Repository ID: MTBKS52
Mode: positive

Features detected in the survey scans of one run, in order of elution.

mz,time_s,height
726.687,1044,2.0e1
686.651,1045,4.3e1
553.555,1045,3.5e1
572.522,1045,2.6e1
265.971,1045,2.5e1
570.474,1045,2.1e1
603.560,1045,3.9e1
563.532,1045,3.9e1
615.564,1045,3.3e1
509.495,1045,1.9e1
624.649,1046,4.7e1
616.594,1046,4.0e1
549.513,1046,2.7e1
758.736,1046,2.5e1
507.475,1046,1.7e1
359.250,1046,1.4e1
660.644,1046,5.7e1
678.674,1046,4.9e1
672.641,1046,4.6e1
579.574,1046,4.1e1
600.538,1046,3.1e1
561.517,1046,3.1e1
744.701,1046,2.1e1
591.566,1047,4.4e1
554.571,1047,4.2e1
581.569,1047,3.5e1
656.616,1047,2.7e1
217.111,1047,2.6e1
700.665,1047,2.6e1
547.502,1047,2.4e1
749.754,1047,1.3e1
578.573,1047,5.5e1
642.593,1047,3.2e1
273.180,1047,3.1e1
491.438,1047,1.1e1
588.550,1048,4.2e1
647.620,1048,3.9e1
631.593,1048,3.7e1
651.669,1048,3.7e1
687.653,1048,2.3e1
413.283,1048,2.2e1
483.480,1048,1.2e1
662.662,1048,5.0e1
658.627,1048,4.8e1
616.572,1048,3.9e1
524.525,1048,3.6e1
215.127,1048,1.6e1
124.090,1048,9.0e0
604.582,1049,5.9e1
635.630,1049,4.6e1
644.616,1049,4.1e1
601.548,1049,3.9e1
712.665,1049,2.8e1
577.562,1049,2.8e1
671.625,1049,2.6e1
500.520,1049,1.3e1
789.782,1049,1.2e1
568.582,1049,4.7e1
562.537,1049,4.4e1
534.510,1049,3.0e1
535.504,1049,2.8e1
643.583,1049,2.6e1
539.546,1049,2.5e1
573.519,1049,2.4e1
582.604,1050,5.2e1
607.603,1050,4.8e1
579.562,1050,4.5e1
630.592,1050,4.4e1
692.690,1050,3.4e1
675.654,1050,3.0e1
391.289,1050,2.1e1
623.640,1050,4.4e1
339.349,1050,3.6e1
547.492,1050,2.8e1
646.628,1051,5.6e1
548.521,1051,5.0e1
550.536,1051,4.5e1
688.669,1051,4.1e1
686.651,1051,4.1e1
619.593,1051,4.0e1
617.587,1051,3.4e1
557.490,1051,2.8e1
494.476,1051,2.0e1
544.511,1051,1.1e1
628.573,1051,3.3e1
250.185,1051,1.2e1
538.536,1052,5.1e1
678.689,1052,4.5e1
657.593,1052,3.1e1
510.504,1052,2.8e1
539.533,1052,2.7e1
544.488,1052,1.8e1
713.654,1052,1.7e1
622.635,1052,5.4e1
595.600,1052,4.4e1
690.680,1052,3.7e1
567.565,1052,3.7e1
563.527,1052,3.5e1
589.548,1052,2.9e1
673.637,1052,2.9e1
740.721,1052,1.6e1
635.642,1053,4.0e1
668.625,1053,2.7e1
534.495,1053,2.7e1
715.660,1053,2.3e1
618.602,1053,5.9e1
576.558,1053,5.0e1
182.198,1053,4.6e1
579.568,1053,4.4e1
730.718,1053,3.7e1
549.527,1053,2.1e1
197.985,1053,1.0e1
472.484,1053,8.1e0
507.482,1054,1.0e1
591.569,1054,4.0e1
686.657,1054,3.8e1
273.175,1054,3.7e1
509.506,1054,2.0e1
519.477,1054,2.0e1
541.562,1054,2.0e1
102.092,1054,1.6e1
215.132,1054,1.5e1
201.237,1055,4.5e1
273.172,1055,4.0e1
577.560,1055,2.8e1
130.162,1055,1.6e1
674.653,1055,5.1e1
128.148,1055,3.4e1
610.637,1056,5.1e1
657.611,1056,2.9e1
147.990,1056,1.6e1
700.668,1056,3.2e1
566.566,1057,5.5e1
627.563,1057,2.8e1
760.733,1057,2.1e1
102.097,1057,1.7e1
534.503,1057,3.1e1
563.540,1057,3.0e1
619.460,1057,1.9e1
484.488,1057,1.3e1
157.096,1057,1.1e1
690.663,1058,4.4e1
623.622,1058,4.1e1
469.939,1058,3.2e1
512.525,1058,2.7e1
518.479,1058,1.7e1
676.654,1058,4.3e1
660.638,1058,4.3e1
710.693,1058,3.3e1
684.649,1058,3.2e1
870.785,1058,2.4e1
906.849,1058,1.9e1
630.777,1058,1.7e1
768.711,1058,1.3e1
1006.772,1058,1.3e1
784.698,1058,1.1e1
610.613,1059,5.8e1
692.692,1059,4.5e1
582.601,1059,4.3e1
685.625,1059,3.3e1
598.542,1059,2.9e1
520.492,1059,2.5e1
725.693,1059,1.8e1
498.910,1059,5.5e1
702.865,1059,4.6e1
668.643,1059,3.8e1
677.692,1059,3.0e1
640.586,1059,2.3e1
692.679,1060,4.7e1
635.631,1060,4.7e1
634.890,1060,4.4e1
714.675,1060,3.6e1
540.557,1060,3.3e1
571.500,1060,2.0e1
493.446,1060,1.5e1
462.864,1060,1.5e1
338.346,1060,5.3e1
618.600,1060,5.0e1
129.992,1060,3.3e1
802.794,1060,3.2e1
607.588,1061,5.3e1
588.552,1061,4.6e1
696.672,1061,3.7e1
413.274,1061,2.8e1
527.533,1061,1.7e1
514.540,1061,1.5e1
554.567,1061,4.7e1
641.587,1061,3.8e1
567.555,1061,3.4e1
669.614,1061,3.3e1
656.620,1061,2.8e1
575.542,1061,2.2e1
625.668,1061,1.6e1
751.536,1061,1.1e1
663.653,1062,4.7e1
665.658,1062,4.4e1
587.517,1062,4.4e1
469.941,1062,3.5e1
657.617,1062,3.4e1
671.616,1062,3.0e1
687.654,1062,2.9e1
736.728,1062,2.5e1
338.354,1062,5.3e1
621.609,1062,5.0e1
672.642,1062,3.9e1
524.525,1062,3.5e1
525.509,1062,2.9e1
526.548,1062,2.7e1
510.512,1062,2.4e1
759.693,1062,1.9e1
464.415,1062,1.5e1
906.821,1062,1.4e1
745.764,1062,1.1e1
630.595,1063,5.4e1
590.577,1063,5.2e1
647.618,1063,4.2e1
540.545,1063,4.1e1
617.572,1063,3.9e1
629.575,1063,3.9e1
565.557,1063,3.8e1
573.504,1063,2.8e1
625.549,1063,2.4e1
496.489,1063,2.2e1
664.664,1063,5.9e1
659.621,1063,4.7e1
605.582,1063,4.7e1
579.561,1063,4.6e1
603.564,1063,3.9e1
670.622,1063,3.6e1
566.889,1063,3.6e1
548.524,1063,3.3e1
744.729,1063,2.7e1
508.489,1063,2.3e1
494.476,1063,1.9e1
589.547,1064,4.3e1
601.549,1064,3.5e1
714.700,1064,2.5e1
745.653,1064,1.9e1
544.485,1064,1.6e1
632.617,1064,5.8e1
619.604,1064,5.1e1
593.580,1064,4.9e1
550.537,1064,4.9e1
536.523,1064,4.9e1
548.514,1064,4.3e1
675.645,1064,4.0e1
683.630,1064,3.2e1
657.604,1064,3.1e1
520.487,1064,2.6e1
147.986,1064,1.4e1
604.582,1065,5.4e1
610.627,1065,5.1e1
576.556,1065,4.8e1
616.581,1065,4.4e1
645.607,1065,4.3e1
617.588,1065,4.0e1
661.646,1065,3.8e1
574.528,1065,3.5e1
684.634,1065,3.0e1
687.667,1065,2.8e1
470.478,1065,1.5e1
564.549,1065,5.0e1
595.595,1065,4.6e1
540.553,1065,4.2e1
577.544,1065,3.8e1
537.513,1065,3.3e1
401.946,1065,2.6e1
713.682,1065,1.9e1
568.585,1066,4.3e1
653.566,1066,2.4e1
504.453,1066,1.5e1
513.509,1066,1.1e1
582.590,1066,5.7e1
567.565,1066,3.8e1
541.557,1066,2.6e1
391.289,1066,1.5e1
646.636,1068,5.5e1
677.665,1068,4.6e1
519.484,1068,2.0e1
435.820,1069,3.8e1
103.511,1069,5.3e1
108.966,1070,2.3e1
359.811,1070,2.2e1
111.987,1071,5.1e1
178.998,1071,3.1e1
196.002,1071,1.9e1
158.007,1071,2.9e1
358.820,1072,4.2e1
341.815,1073,4.8e1
214.901,1073,2.2e1
251.889,1073,1.3e1
139.927,1073,1.7e1
293.864,1074,4.6e1
358.814,1074,3.2e1
126.969,1074,3.2e1
171.999,1074,4.7e1
291.866,1074,2.1e1
532.672,1074,1.7e1
164.001,1074,1.5e1
398.762,1074,1.3e1
112.964,1075,3.8e1
434.731,1075,2.1e1
376.805,1075,1.1e1
137.991,1075,2.9e1
277.871,1075,1.5e1
420.794,1076,3.3e1
183.987,1076,3.2e1
158.001,1076,1.4e1
148.968,1076,1.1e1
453.792,1076,5.1e1
171.997,1076,4.5e1
494.813,1076,3.1e1
146.982,1076,2.9e1
109.024,1076,1.8e1
148.473,1076,1.4e1
103.964,1076,8.4e0
259.897,1077,4.1e1
425.796,1077,1.1e1
122.969,1077,1.1e1
299.916,1078,3.4e1
110.523,1078,3.2e1
153.003,1078,2.5e1
143.965,1078,4.1e1
404.818,1078,1.4e1
103.957,1078,9.0e0
112.021,1079,3.8e1
145.935,1079,3.0e1
512.826,1079,3.0e1
151.958,1079,1.8e1
117.941,1079,1.7e1
304.900,1079,4.2e1
597.662,1079,1.7e1
183.992,1080,3.0e1
364.797,1080,1.3e1
418.806,1080,1.0e1
204.974,1080,1.5e1
301.900,1080,9.3e0
275.898,1081,5.6e1
509.726,1081,2.7e1
185.928,1081,1.1e1
178.999,1081,1.1e1
131.972,1081,1.6e1
136.467,1081,1.3e1
127.459,1082,1.5e1
102.095,1082,1.3e1
264.880,1082,1.1e1
369.785,1082,8.1e0
103.963,1082,1.3e1
217.871,1082,1.2e1
273.902,1082,1.1e1
100.511,1083,1.8e1
238.382,1083,1.6e1
143.964,1083,4.6e1
276.907,1083,2.9e1
146.982,1084,1.7e1
597.653,1084,1.6e1
285.904,1084,2.3e1
148.471,1084,9.1e0
406.801,1085,1.5e1
238.377,1085,1.5e1
318.805,1085,3.4e1
183.994,1086,1.4e1
102.099,1086,1.2e1
410.792,1086,1.2e1
289.899,1086,9.0e0
153.004,1086,1.3e1
453.788,1087,3.5e1
112.022,1088,1.8e1
100.513,1088,1.6e1
138.996,1088,1.2e1
277.874,1088,1.0e1
145.967,1088,2.1e1
512.828,1088,1.5e1
153.952,1088,1.0e1
151.957,1089,1.4e1
480.728,1090,2.2e1
140.999,1090,1.0e1
117.943,1091,1.9e1
234.953,1091,1.0e1
159.974,1091,5.3e1
143.964,1092,3.8e1
115.974,1092,3.3e1
140.995,1092,1.4e1
108.969,1092,8.8e0
276.905,1093,2.1e1
336.864,1093,9.1e0
256.901,1094,1.9e1
156.019,1094,1.8e1
126.972,1094,1.3e1
193.930,1094,1.9e1
154.973,1095,2.2e1
112.966,1095,1.7e1
169.989,1095,1.1e1
115.967,1095,2.7e1
145.934,1096,2.7e1
129.965,1096,1.0e1
142.970,1096,5.5e1
186.963,1096,5.2e1
117.939,1097,2.0e1
149.960,1097,1.6e1
